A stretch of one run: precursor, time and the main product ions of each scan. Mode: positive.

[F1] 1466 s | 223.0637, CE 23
58.018:0.19 65.976:0.21 93.906:0.20 208.018:0.21 223.063:1.00

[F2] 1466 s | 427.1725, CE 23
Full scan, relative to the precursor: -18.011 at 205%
146.142:0.17 208.915:0.13 213.264:0.16 228.963:0.20 287.085:0.18 427.173:1.00

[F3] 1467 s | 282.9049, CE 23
64.016:1.00 82.026:0.87 90.927:0.93 93.913:0.90 136.856:0.78 150.166:0.94 191.028:0.90 279.875:0.89

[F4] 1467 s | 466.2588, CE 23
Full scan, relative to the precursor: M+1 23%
98.905:0.76 105.874:0.78 127.103:0.69 142.025:1.00 423.700:0.71 445.071:0.86

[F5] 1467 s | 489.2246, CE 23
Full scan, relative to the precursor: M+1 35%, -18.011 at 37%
113.976:0.06 228.968:0.06 454.329:0.07 489.225:1.00

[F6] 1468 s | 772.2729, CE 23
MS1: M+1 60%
107.967:0.56 125.027:0.55 160.002:0.54 209.120:0.54 221.085:0.94 228.964:1.00 230.767:0.75 242.783:0.59 670.721:0.65

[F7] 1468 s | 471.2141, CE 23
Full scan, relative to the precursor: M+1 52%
76.790:0.15 80.215:0.16 86.978:0.16 91.732:0.17 99.428:0.15 179.240:0.17 252.962:0.19 254.606:0.16 283.619:0.18 471.215:1.00

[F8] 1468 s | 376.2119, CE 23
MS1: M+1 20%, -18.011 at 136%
65.011:0.70 73.012:0.75 87.982:0.94 325.945:1.00

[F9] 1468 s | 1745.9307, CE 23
198.193:0.50 209.166:0.57 228.961:1.00 228.974:0.77 387.354:0.56 438.658:0.54 477.376:0.46 497.689:0.49 513.459:0.50 552.743:0.56 716.025:0.57 1012.445:0.68 1115.712:0.66 1258.869:0.54 1273.202:0.54 1290.843:0.57 1471.447:0.57

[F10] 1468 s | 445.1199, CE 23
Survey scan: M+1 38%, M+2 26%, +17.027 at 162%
88.950:0.78 241.015:1.00 296.791:0.89 328.844:0.83 360.861:0.85

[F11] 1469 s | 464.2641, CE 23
64.977:0.81 102.142:0.85 110.879:0.73 114.972:0.84 228.966:0.99 235.230:0.96 353.060:0.78 374.107:1.00 442.979:0.83

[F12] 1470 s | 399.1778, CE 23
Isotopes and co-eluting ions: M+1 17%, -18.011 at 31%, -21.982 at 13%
88.978:0.03 124.993:0.02 150.933:0.02 169.123:0.02 215.252:0.02 267.790:0.02 399.177:1.00

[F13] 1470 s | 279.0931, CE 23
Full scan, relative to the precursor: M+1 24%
71.054:0.05 99.939:0.05 136.059:0.04 140.050:0.05 168.169:0.05 174.010:0.04 176.984:0.05 207.055:0.05 268.816:0.05 279.093:1.00

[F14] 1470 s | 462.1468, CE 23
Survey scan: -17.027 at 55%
50.991:0.13 202.089:0.23 228.966:1.00 348.327:0.15

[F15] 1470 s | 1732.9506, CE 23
193.413:0.56 202.066:0.81 202.089:1.00 217.142:0.56 315.627:0.61 650.955:0.56 886.724:0.60 1165.083:0.62 1715.355:0.66

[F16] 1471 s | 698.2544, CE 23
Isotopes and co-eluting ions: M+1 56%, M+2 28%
190.817:0.58 228.966:0.87 239.095:0.55 295.103:1.00 369.121:1.00 444.849:0.54

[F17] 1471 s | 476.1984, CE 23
88.978:1.00 136.853:0.66 195.768:0.71 246.113:0.67 343.952:0.66

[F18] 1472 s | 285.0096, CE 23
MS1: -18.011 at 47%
112.866:0.49 115.069:0.52 202.066:1.00 270.185:0.68

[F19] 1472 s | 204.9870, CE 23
54.967:0.12 57.905:0.12 88.978:0.15 204.987:1.00

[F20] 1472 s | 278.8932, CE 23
102.938:1.00 105.984:0.91

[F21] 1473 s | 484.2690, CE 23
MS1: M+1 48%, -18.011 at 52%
98.867:0.28 143.964:0.31 177.128:0.29 221.917:0.33 230.133:0.30 247.755:0.32 339.906:0.33 484.276:1.00

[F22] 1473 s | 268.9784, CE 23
218.799:0.13 228.969:1.00

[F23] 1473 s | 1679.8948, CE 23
228.962:1.00 242.851:0.85 462.198:0.62 556.877:0.67 624.631:0.78 952.867:0.73 1445.098:0.74 1447.289:0.68 1579.269:0.66 1596.013:0.66

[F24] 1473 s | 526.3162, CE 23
152.913:0.47 202.066:1.00 445.887:0.46 473.908:0.63 505.247:0.47

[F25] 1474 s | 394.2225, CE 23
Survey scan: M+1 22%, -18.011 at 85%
107.129:0.75 134.908:0.74 228.956:0.94 228.969:1.00

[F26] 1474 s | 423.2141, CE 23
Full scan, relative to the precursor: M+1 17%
60.937:0.06 88.978:0.06 88.998:0.05 189.835:0.09 228.967:0.08 423.214:1.00

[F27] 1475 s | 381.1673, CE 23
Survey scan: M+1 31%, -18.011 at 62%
81.879:0.07 120.107:0.06 228.961:0.12 228.972:0.09 238.795:0.07 381.167:1.00

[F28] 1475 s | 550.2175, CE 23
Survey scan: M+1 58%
151.804:0.62 228.962:1.00 334.767:0.64 417.879:0.77

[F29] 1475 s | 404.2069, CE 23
50.543:0.67 59.786:0.75 60.786:0.77 62.622:0.69 63.372:0.74 83.570:0.80 89.287:0.79 102.528:0.69 104.015:0.69 104.665:0.74 166.664:0.84 194.499:0.70 228.967:1.00 387.553:0.82

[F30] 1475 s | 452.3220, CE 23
103.918:0.14 202.078:1.00 203.084:0.18 301.060:0.14

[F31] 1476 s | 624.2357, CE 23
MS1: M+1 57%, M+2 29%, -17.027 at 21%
101.008:0.17 165.982:0.18 202.077:1.00 260.137:0.17 282.811:0.20 509.287:0.17 577.956:0.17

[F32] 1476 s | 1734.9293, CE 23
150.319:0.20 202.078:1.00 228.959:0.94 299.027:0.18 339.266:0.20 341.558:0.19 400.265:0.19 579.133:0.20 660.481:0.21 1484.595:0.23

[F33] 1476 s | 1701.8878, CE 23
155.239:0.19 202.078:1.00 203.120:0.17 233.312:0.18 303.379:0.17 477.478:0.19 635.435:0.20 1241.166:0.21 1493.352:0.21 1696.972:0.21

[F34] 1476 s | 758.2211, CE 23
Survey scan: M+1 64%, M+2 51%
149.045:0.17 167.056:0.09 202.078:0.30 221.085:0.19 225.043:0.20 239.096:0.27 281.051:0.56 295.104:0.10 299.062:1.00 341.018:0.13 355.071:0.47 359.028:0.41 415.006:0.08 415.037:0.47 429.089:0.79 503.107:0.60 556.604:0.07 633.184:0.06

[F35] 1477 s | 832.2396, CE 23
88.978:0.10 187.925:0.08 202.078:0.41 203.083:0.09 228.964:0.16 239.094:0.12 281.051:0.18 299.062:0.35 355.070:1.00 359.030:0.08 415.037:0.11 429.092:0.20 503.107:0.11 813.914:0.08

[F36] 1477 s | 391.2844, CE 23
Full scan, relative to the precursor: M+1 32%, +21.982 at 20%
63.035:0.16 87.944:0.22 94.997:0.20 99.901:0.18 116.035:0.21 202.078:1.00 228.962:0.34 377.040:0.19

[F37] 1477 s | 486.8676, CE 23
193.111:0.16 202.078:1.00 237.779:0.18 460.273:0.15

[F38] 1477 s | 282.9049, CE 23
71.877:0.21 80.082:0.17 183.984:0.17 202.078:1.00

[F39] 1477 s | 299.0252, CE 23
157.045:0.17 168.937:0.19 202.078:1.00 225.128:0.40 228.962:0.28

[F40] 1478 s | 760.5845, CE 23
88.978:0.19 149.045:0.22 221.084:0.21 228.964:0.29 239.094:0.18 281.052:0.33 299.061:1.00 300.062:0.69 301.060:0.75 355.069:0.36 357.070:0.28 359.028:0.27 416.038:0.21 417.035:0.39 429.089:0.46 430.089:0.58 431.087:0.43 505.107:0.66

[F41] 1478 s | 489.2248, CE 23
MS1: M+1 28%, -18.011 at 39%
72.987:0.06 131.043:0.05 444.449:0.05 489.225:1.00

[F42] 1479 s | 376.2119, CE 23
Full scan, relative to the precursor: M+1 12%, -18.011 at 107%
88.108:0.57 94.932:0.54 102.046:0.51 128.842:0.51 216.002:0.55 228.965:1.00

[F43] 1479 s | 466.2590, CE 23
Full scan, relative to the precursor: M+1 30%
63.940:0.82 66.066:0.70 78.962:0.78 88.978:0.99 97.133:0.77 230.170:0.76 231.847:1.00 335.886:0.84

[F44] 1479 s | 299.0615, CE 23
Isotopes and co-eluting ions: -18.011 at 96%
88.934:0.51 103.051:0.58 225.127:1.00 238.740:0.62

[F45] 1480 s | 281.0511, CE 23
73.020:0.20 78.948:0.21 97.878:0.21 136.112:0.17 208.015:0.19 228.969:1.00 259.251:0.20 281.051:0.91

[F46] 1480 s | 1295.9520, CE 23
267.775:0.86 323.742:0.83 483.573:0.85 595.449:1.00 740.175:0.91 770.954:0.81 772.173:0.94 1223.847:0.94

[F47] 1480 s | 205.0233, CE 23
50.001:0.08 50.005:0.09 100.127:0.09 103.888:0.13 134.168:0.09 169.049:0.09 205.023:1.00

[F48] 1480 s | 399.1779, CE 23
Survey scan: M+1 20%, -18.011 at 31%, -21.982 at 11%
64.977:0.02 65.974:0.02 66.921:0.02 93.985:0.02 154.162:0.02 202.066:0.05 227.767:0.02 393.391:0.02 399.177:1.00

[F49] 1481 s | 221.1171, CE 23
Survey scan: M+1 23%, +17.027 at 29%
66.017:0.05 90.977:0.15 153.818:0.04 221.117:1.00

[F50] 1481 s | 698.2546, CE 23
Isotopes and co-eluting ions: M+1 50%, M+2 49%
79.874:0.58 85.013:0.56 97.024:0.53 174.912:0.53 221.086:0.62 228.962:0.87 251.312:0.58 287.975:0.63 294.977:0.60 316.217:0.61 369.122:1.00 412.659:0.76 454.394:0.63 660.544:0.64

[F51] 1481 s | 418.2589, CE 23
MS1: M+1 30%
128.133:0.54 160.989:0.58 184.045:0.64 228.961:1.00 298.830:0.52 318.185:0.62

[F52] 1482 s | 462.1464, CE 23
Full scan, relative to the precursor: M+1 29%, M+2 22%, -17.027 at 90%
95.088:0.59 149.888:0.67 221.101:0.84 228.960:1.00 228.973:0.77

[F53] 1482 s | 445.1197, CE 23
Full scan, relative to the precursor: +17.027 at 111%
78.013:0.79 86.940:0.83 100.070:1.00 101.863:0.77 201.200:0.88 228.970:0.85 376.340:0.78

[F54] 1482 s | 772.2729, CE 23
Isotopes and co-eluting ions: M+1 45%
80.948:0.15 85.933:0.15 106.010:0.13 124.865:0.13 208.005:0.14 221.084:0.13 228.962:1.00 269.790:0.13

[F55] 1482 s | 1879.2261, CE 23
151.895:0.94 210.468:0.75 214.977:0.79 217.923:0.72 228.974:0.78 239.070:0.76 259.674:0.83 333.747:0.78 409.219:1.00 801.571:0.89 816.545:0.92 1351.678:0.79 1775.014:0.83

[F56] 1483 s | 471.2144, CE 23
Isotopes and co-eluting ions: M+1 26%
51.944:0.14 117.946:0.16 118.061:0.16 471.214:1.00

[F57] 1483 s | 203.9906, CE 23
52.947:0.17 56.897:0.15 118.937:0.17 203.991:1.00

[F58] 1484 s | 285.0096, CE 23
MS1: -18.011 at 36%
228.962:1.00

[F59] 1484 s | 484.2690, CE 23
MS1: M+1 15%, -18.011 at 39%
83.100:0.41 120.875:0.39 307.806:0.41 376.063:0.39 407.670:0.39 484.275:1.00

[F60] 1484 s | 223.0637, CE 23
172.144:0.18 211.933:0.16 223.064:1.00

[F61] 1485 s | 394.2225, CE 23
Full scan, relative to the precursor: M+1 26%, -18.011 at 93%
61.059:0.38 202.066:0.76 228.961:1.00 325.257:0.43

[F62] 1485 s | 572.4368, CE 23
71.046:0.17 117.841:0.17 183.925:0.17 228.956:0.37 228.972:1.00 334.399:0.20

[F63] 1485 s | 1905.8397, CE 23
154.398:0.48 168.300:0.47 172.345:0.46 198.974:0.51 228.965:1.00 257.353:0.44 274.433:0.48 277.337:0.61 293.964:0.60 606.663:0.47 759.015:0.44

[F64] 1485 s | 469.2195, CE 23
104.139:0.26 262.804:0.22 303.249:0.22 469.220:1.00

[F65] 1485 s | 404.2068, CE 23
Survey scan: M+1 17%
108.894:0.75 143.855:0.60 228.958:0.67 228.970:1.00 275.770:0.72 336.017:0.77

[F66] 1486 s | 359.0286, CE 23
181.019:0.53 202.089:1.00 228.959:0.75 228.971:0.90 278.710:0.49

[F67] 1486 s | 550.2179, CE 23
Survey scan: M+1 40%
84.103:0.57 93.990:0.61 202.066:1.00 349.852:0.58 367.339:0.56 502.599:0.59

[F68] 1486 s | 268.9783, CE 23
51.013:1.00 84.100:1.00 243.978:0.93 244.864:0.93

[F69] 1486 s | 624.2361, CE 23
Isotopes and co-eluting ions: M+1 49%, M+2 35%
85.878:0.75 199.913:0.90 222.174:0.94 228.967:1.00 268.076:0.91 321.086:0.94

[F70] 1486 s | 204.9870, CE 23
74.082:0.09 81.037:0.10 88.978:0.24 154.922:0.11 204.986:1.00

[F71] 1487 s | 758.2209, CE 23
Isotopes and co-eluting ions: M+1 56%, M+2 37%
149.045:0.13 167.056:0.08 221.084:0.17 225.042:0.06 228.960:0.13 228.975:0.09 239.095:0.18 281.050:0.34 295.103:0.11 299.061:1.00 341.020:0.07 355.070:0.35 359.029:0.32 415.036:0.35 429.088:0.51 433.055:0.05 503.107:0.51 758.218:0.06

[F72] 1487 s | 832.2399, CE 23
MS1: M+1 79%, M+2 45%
93.106:0.09 103.078:0.08 125.037:0.08 149.045:0.08 202.089:0.13 221.085:0.17 228.956:0.17 228.972:0.42 239.096:0.16 281.052:0.17 295.104:0.08 299.063:0.25 307.721:0.09 341.352:0.08 355.070:1.00 359.030:0.10 415.036:0.10 429.089:0.17

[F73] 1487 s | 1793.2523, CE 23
164.403:0.46 173.490:0.45 188.023:0.45 228.965:1.00 246.909:0.43 323.400:0.40 338.141:0.46 468.308:0.42 571.291:0.41 1426.185:0.64 1659.044:0.48

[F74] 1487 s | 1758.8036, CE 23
163.145:0.82 242.827:1.00 382.758:0.79 527.863:0.82 1742.898:0.85 1749.111:0.86

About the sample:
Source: Homo sapiens
Instrument: Thermo Orbitrap Exploris 240
Sample: material: cultured fibroblast cells; treatment: mock infection; strain: HFF-hTERT fibroblasts; time: 72 hours post infection; chromatography: Reversed phase; Phenomenex Kinetex C18 (100 x 2.1mm,2.6um); infection status: Uninfected
Dataset: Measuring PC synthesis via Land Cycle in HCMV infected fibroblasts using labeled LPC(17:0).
